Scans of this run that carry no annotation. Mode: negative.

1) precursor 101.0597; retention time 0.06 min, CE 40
55.4943|27  56.7192|25  59.0126|100  70.7860|24  73.0285|32  75.2893|22  85.1946|24

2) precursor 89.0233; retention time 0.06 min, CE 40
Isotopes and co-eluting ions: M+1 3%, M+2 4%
52.2187|27  59.0128|93  61.7433|25  62.6764|27  66.5512|30  89.0236|100

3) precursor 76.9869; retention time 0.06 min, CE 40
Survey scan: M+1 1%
59.9841|100  73.2408|11

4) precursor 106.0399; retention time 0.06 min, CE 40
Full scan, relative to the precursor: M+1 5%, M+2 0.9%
56.5354|15  64.0181|16  74.3196|13  77.7880|13  106.0398|100

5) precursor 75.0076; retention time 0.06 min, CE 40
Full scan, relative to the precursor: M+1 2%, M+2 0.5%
51.2907|15  53.4853|16  54.7100|14  54.7436|18  55.9035|17  56.2576|16  56.5535|16  57.2541|15  58.3808|14  61.3239|18  64.7351|17  65.4276|16  65.8850|15  66.0581|18  66.0622|16  68.9518|16  69.8228|16  69.8351|17  70.0169|15  70.1513|16  71.3391|14  75.0078|100  75.0115|16

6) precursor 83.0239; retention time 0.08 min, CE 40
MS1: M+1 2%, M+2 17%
83.0239|100  83.2242|20

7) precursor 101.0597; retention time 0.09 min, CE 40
64.8866|61  64.9194|50  101.0598|100

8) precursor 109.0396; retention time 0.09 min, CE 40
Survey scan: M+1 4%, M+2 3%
50.1374|45  56.5675|51  67.0292|100  71.5392|49  90.1982|43

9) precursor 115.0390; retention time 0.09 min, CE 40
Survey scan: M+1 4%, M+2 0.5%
65.0973|14  71.0491|100  112.0942|15  115.0391|40

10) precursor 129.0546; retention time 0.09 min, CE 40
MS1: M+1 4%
57.0336|97  59.0127|100  129.0547|92

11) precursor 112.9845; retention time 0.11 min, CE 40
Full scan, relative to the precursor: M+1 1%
68.9945|100  70.0696|7  78.9761|7  95.9614|8

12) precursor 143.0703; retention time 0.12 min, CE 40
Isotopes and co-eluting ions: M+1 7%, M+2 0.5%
73.0802|42  83.0440|48  83.0490|56  99.0803|47  133.8920|54  143.0707|100

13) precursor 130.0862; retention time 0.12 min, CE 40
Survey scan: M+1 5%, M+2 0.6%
51.6602|19  69.8382|24  98.5761|25  116.6369|20  130.0861|100

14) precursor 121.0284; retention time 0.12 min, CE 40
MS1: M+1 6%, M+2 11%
52.5993|23  60.1787|20  60.9996|20  63.5779|20  73.6567|22  81.5757|20  88.3836|21  89.3966|27  97.1632|24  121.0284|100

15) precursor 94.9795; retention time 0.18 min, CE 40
60.0766|4  74.9045|4  76.9689|100  94.9793|52

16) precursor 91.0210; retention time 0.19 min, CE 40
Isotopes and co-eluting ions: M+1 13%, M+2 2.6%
59.0126|26  59.9662|17  74.9896|100  75.9610|10  91.0210|13

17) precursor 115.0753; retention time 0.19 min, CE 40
71.0490|100  111.0355|16  115.0756|34

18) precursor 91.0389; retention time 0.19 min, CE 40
59.0127|19  59.9661|25  74.9897|100  75.9611|11

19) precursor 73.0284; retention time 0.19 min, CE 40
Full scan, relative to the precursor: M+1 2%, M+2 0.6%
51.3947|100  55.0123|95

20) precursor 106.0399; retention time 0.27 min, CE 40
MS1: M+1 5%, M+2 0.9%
63.9695|8  65.0134|100  66.0088|7  72.0689|8  99.0846|6

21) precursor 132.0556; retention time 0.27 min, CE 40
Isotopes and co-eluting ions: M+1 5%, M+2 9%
67.0291|65  91.0291|100  109.9437|22  132.0559|53

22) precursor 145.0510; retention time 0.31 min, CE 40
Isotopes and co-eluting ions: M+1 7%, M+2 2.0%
95.9046|26  118.0402|100  133.8876|40  145.0508|36

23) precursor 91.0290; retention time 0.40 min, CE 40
50.0026|13  59.9662|22  67.0123|5  74.9896|100  75.9614|8  91.0292|14

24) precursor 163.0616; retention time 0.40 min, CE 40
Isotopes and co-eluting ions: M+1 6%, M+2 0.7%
51.1728|28  51.3083|29  51.8530|29  93.0699|28  100.5652|31  121.0510|100  125.7095|27

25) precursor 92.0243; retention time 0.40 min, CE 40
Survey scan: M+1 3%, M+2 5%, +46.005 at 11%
56.5674|25  65.0134|100  69.8354|20  75.5538|23  76.6371|22  80.4587|21  92.0244|33

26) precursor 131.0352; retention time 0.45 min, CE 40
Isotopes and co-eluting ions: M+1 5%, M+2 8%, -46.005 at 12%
65.0133|38  82.6863|16  89.0135|69  97.3472|16  100.5676|16  115.4496|21  131.0350|100

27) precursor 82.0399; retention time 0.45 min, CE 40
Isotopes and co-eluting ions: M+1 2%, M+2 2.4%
51.0964|76  51.6125|81  69.1424|81  74.3886|70  82.0400|100

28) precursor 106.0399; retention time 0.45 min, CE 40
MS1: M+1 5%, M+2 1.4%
54.4505|3  59.2623|3  62.6786|3  65.0133|100  66.0087|11  66.8496|4  77.3225|3  86.3077|3

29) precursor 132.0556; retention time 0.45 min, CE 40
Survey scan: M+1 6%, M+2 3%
51.2675|39  65.0135|100  79.2723|40  106.0403|53  122.6048|46

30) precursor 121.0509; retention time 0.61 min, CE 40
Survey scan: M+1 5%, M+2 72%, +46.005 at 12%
57.0773|70  66.8946|87  107.3833|100  121.0510|78

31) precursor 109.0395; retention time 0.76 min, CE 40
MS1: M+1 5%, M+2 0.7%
51.9348|73  55.9788|65  68.0133|100  106.1340|65

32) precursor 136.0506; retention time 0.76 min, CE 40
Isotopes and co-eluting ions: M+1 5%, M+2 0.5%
54.3501|100  59.4121|100  63.2233|98  102.0053|84  110.5438|95  131.2505|99

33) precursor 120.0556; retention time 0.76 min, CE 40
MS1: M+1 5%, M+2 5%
62.6789|17  66.8634|18  78.3266|22  115.4463|20  120.0553|100

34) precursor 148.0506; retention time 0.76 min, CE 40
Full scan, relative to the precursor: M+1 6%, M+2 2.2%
65.0134|100  95.6450|94  118.0424|89

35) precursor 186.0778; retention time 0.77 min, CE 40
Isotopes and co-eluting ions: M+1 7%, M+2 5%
61.0632|85  61.6779|88  66.0471|82  125.3553|100  167.0057|93

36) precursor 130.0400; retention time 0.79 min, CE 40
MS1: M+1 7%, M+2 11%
50.6339|23  62.6769|26  67.1379|23  68.4368|21  73.2739|21  78.8895|22  82.4445|22  102.1961|26  130.0398|100

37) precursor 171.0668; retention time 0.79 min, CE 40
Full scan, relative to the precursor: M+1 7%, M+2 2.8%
65.0136|79  70.0603|65  106.0405|82  144.0553|80  171.0669|100

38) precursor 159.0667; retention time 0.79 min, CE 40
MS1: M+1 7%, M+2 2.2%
65.0132|100  99.1025|67  132.0545|85  159.0669|87

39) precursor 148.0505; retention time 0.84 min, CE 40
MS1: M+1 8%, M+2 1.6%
56.5684|70  67.0292|100  87.9102|73  88.3909|100  97.9258|69  141.6122|81

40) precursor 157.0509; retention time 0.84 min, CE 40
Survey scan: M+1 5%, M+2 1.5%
65.0133|48  115.0288|43  130.0396|100  157.0504|97

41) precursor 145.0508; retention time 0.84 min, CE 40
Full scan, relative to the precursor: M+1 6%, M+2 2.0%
50.5817|97  62.7757|93  83.3763|100

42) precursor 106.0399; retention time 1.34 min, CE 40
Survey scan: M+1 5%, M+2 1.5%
64.0180|16  65.0134|23  92.8651|4  106.0400|100

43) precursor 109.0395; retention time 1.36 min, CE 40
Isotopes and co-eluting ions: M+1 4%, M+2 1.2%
50.0024|11  67.0289|100  82.0289|17  109.0394|33

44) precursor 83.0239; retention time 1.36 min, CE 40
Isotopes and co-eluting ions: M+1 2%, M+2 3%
55.1404|17  56.5690|18  69.8367|22  83.0238|100

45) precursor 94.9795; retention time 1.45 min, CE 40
53.0122|3  76.9688|100  86.0110|3  94.9794|48

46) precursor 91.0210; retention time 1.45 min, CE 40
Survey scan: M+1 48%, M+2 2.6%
50.0024|11  59.9659|11  74.9896|100  75.9608|14  89.0394|9  91.0209|10

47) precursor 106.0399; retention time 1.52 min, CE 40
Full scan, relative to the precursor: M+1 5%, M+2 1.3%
64.0056|3  65.0133|100  66.0087|11  66.0126|3

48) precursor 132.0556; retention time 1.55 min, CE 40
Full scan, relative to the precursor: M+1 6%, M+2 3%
67.0292|93  90.0596|35  90.9617|33  91.0294|66  132.0558|100

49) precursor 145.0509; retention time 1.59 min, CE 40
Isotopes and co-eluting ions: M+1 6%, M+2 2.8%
51.0275|32  63.8848|27  77.0134|30  90.0192|29  118.0400|100  145.0513|29

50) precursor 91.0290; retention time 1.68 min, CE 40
50.0024|19  59.9661|14  74.9896|100  75.9611|11  91.0290|19

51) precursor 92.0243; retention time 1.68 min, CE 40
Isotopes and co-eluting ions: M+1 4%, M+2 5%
61.9557|23  65.0133|100  92.0241|31

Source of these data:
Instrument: Thermo Q Exactive Orbitrap
Material: DMEM with 10% fetal bovine serum
Run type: medium control
Run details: chromatography: HILIC; SeQuant ZIC-pHILIC 5um polymer, 150x2.1mm; group: DON
Dataset: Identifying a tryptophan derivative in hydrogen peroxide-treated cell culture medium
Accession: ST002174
